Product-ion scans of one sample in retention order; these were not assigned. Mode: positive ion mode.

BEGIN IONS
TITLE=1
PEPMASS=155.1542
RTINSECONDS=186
72.9376 293
73.0765 30
90.9479 104
113.9637 999
131.9740 537
155.1539 222
END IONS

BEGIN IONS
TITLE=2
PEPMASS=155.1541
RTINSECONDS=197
72.9376 308
73.0765 74
90.9479 117
113.9637 999
131.9740 543
155.1539 489
END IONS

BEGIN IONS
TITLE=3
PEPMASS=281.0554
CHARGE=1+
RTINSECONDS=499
125.0959 9
146.0233 14
235.1319 8
239.0809 335
263.0820 32
263.1264 29
263.1647 11
281.0554 999
END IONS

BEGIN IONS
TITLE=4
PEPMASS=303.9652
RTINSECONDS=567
174.0545 95
226.8928 23
239.9231 90
257.9336 125
258.1482 46
262.9388 277
268.1333 26
280.8675 26
280.9492 129
286.1429 999
303.9656 37
END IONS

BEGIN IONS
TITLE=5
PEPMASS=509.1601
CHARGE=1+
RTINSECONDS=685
120.0443 144
247.0858 82
263.0817 33
360.1118 60
372.1125 33
376.1069 518
378.1227 201
388.1043 45
389.1147 35
390.1226 284
416.1015 44
465.1680 40
491.1487 219
509.1598 999
END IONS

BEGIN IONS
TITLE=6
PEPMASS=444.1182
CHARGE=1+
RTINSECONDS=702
51.9981 47
86.1220 49
289.0599 999
307.0707 449
END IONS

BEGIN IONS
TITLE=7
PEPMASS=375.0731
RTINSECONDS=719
58.0713 7
150.8888 7
177.0790 9
219.7486 7
229.1701 29
265.1467 62
267.1444 22
301.1241 91
303.1190 111
303.1492 10
305.1295 8
337.1021 47
339.0969 151
375.0735 999
END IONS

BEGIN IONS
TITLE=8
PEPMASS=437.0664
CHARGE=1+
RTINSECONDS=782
54.0030 12
67.9415 43
67.9454 19
83.0606 47
132.1545 11
255.1863 26
291.1615 32
327.1403 59
329.1365 49
363.1153 87
365.1112 132
399.0928 68
401.0883 233
437.0651 999
END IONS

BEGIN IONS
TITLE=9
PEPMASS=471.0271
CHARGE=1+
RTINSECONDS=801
83.0608 24
142.0858 10
289.1462 35
291.1435 13
325.1253 47
327.1216 31
361.0986 57
363.0951 48
397.0747 46
399.0732 123
433.0520 37
435.0497 205
453.3430 10
471.0260 999
END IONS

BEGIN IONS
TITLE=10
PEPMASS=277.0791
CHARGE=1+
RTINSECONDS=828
212.0160 82
236.0512 86
254.0628 999
277.0786 377
END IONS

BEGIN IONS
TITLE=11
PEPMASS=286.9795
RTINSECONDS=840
85.0651 21
88.0218 123
119.9935 999
171.0799 100
213.1270 289
227.1425 406
269.1893 283
END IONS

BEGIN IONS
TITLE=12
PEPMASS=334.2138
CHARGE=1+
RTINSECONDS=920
81.0756 45
94.8690 47
96.0809 38
96.9955 50
131.8885 45
163.8379 42
269.8710 49
280.2622 54
327.6544 45
334.2109 999
END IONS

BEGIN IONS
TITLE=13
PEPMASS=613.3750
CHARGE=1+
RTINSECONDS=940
219.8056 41
282.3362 36
307.1340 89
325.1455 510
343.1557 81
464.8338 43
577.3499 153
595.3641 116
613.3734 999
END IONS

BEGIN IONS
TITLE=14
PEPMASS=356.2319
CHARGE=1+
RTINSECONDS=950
57.0704 117
59.9908 71
116.0527 284
117.0562 124
172.1148 180
173.1183 389
210.1640 40
227.1271 82
309.9028 56
310.2986 77
320.2550 999
332.9137 48
356.2326 545
END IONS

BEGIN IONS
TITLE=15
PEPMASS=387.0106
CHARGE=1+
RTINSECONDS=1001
57.0705 76
59.9908 50
88.0218 42
116.0528 298
128.1432 66
172.1151 285
201.9412 132
224.9574 18
315.1372 7
387.0102 999
END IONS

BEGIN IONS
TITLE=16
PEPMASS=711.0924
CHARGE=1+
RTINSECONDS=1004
72.9628 33
116.0527 58
128.1438 36
170.9716 32
172.1151 190
190.9080 29
201.9410 78
302.9179 88
359.9939 29
387.0103 999
471.1029 180
END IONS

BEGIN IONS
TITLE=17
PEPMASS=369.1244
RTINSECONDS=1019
166.0778 24
181.1017 10
256.1242 13
261.0674 32
324.3254 338
369.1242 999
END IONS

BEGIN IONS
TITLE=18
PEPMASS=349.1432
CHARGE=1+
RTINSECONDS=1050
57.0704 125
57.9136 65
96.9950 58
106.9523 71
116.0528 234
133.1009 97
172.1150 999
194.1223 56
204.0867 169
331.2055 59
END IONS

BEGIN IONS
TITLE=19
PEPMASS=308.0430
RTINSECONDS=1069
170.0996 45
180.0440 45
204.0871 256
234.0369 29
242.9799 69
255.9877 66
267.0150 47
284.0193 59
285.0269 999
308.0427 666
END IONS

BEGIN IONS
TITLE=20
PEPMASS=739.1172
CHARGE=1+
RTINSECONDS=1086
57.0704 130
59.9906 65
116.0528 490
172.1150 999
401.0224 270
442.0479 62
739.1118 56
END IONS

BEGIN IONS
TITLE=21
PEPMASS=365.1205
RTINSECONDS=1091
57.0705 89
85.0651 70
116.0528 101
128.0529 69
166.9856 66
172.1151 320
197.9498 43
198.9579 22
204.0870 88
263.2000 999
347.2572 35
END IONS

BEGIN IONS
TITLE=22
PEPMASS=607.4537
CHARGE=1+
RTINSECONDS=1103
57.0704 34
383.1400 84
439.2020 372
495.2642 723
551.3268 394
607.4522 999
END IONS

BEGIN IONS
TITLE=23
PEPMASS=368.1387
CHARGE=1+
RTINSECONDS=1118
68.0127 51
68.0167 25
275.0806 572
293.0912 999
326.2566 20
327.2703 28
344.9766 28
368.1381 193
END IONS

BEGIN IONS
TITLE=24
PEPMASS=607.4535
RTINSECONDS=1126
57.0704 55
81.0701 30
89.0604 36
103.1397 30
152.9469 31
337.2261 32
383.1373 126
439.2023 531
475.2126 62
495.2647 999
502.2359 59
547.2328 762
548.2415 239
551.3271 515
END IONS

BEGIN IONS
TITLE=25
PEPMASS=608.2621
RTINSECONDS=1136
383.1396 75
439.2021 225
440.2056 72
475.2115 196
477.2253 70
495.2645 404
496.2679 175
503.2429 361
521.2587 146
548.2399 194
549.2482 411
551.3269 244
552.3312 117
608.2588 999
END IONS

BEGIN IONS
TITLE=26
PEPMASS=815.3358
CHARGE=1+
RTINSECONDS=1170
57.0704 31
59.9907 39
96.9952 26
112.0495 20
116.0528 179
140.1432 61
172.1151 332
439.1321 999
END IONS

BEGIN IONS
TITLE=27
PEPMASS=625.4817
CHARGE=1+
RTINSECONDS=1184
95.0859 86
107.0855 59
109.1012 74
111.0441 220
135.1168 91
163.1109 79
181.1219 999
183.1382 75
231.1013 58
301.1794 351
319.1898 143
587.4255 93
607.4703 109
625.4781 517
END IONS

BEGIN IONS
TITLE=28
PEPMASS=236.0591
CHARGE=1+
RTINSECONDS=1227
57.0704 244
59.9908 113
116.0528 745
172.1150 999
236.0590 327
END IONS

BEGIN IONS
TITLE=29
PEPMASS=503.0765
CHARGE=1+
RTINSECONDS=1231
57.0704 156
59.9910 61
116.0528 409
172.1150 999
503.0763 134
END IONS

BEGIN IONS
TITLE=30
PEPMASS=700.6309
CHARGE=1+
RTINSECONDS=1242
55.0185 337
57.0705 93
71.0860 115
73.0289 71
85.1015 96
89.0058 234
105.0005 261
115.0211 221
143.0159 999
161.0266 77
413.3071 561
430.3058 41
431.3149 41
683.5988 214
END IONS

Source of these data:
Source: Solanum caavurana
Instrument: Q Exactive Plus
Preparation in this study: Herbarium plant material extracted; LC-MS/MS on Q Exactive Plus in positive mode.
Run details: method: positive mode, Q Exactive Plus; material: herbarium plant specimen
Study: RFA Herbarium Solanum samples 2018
MassIVE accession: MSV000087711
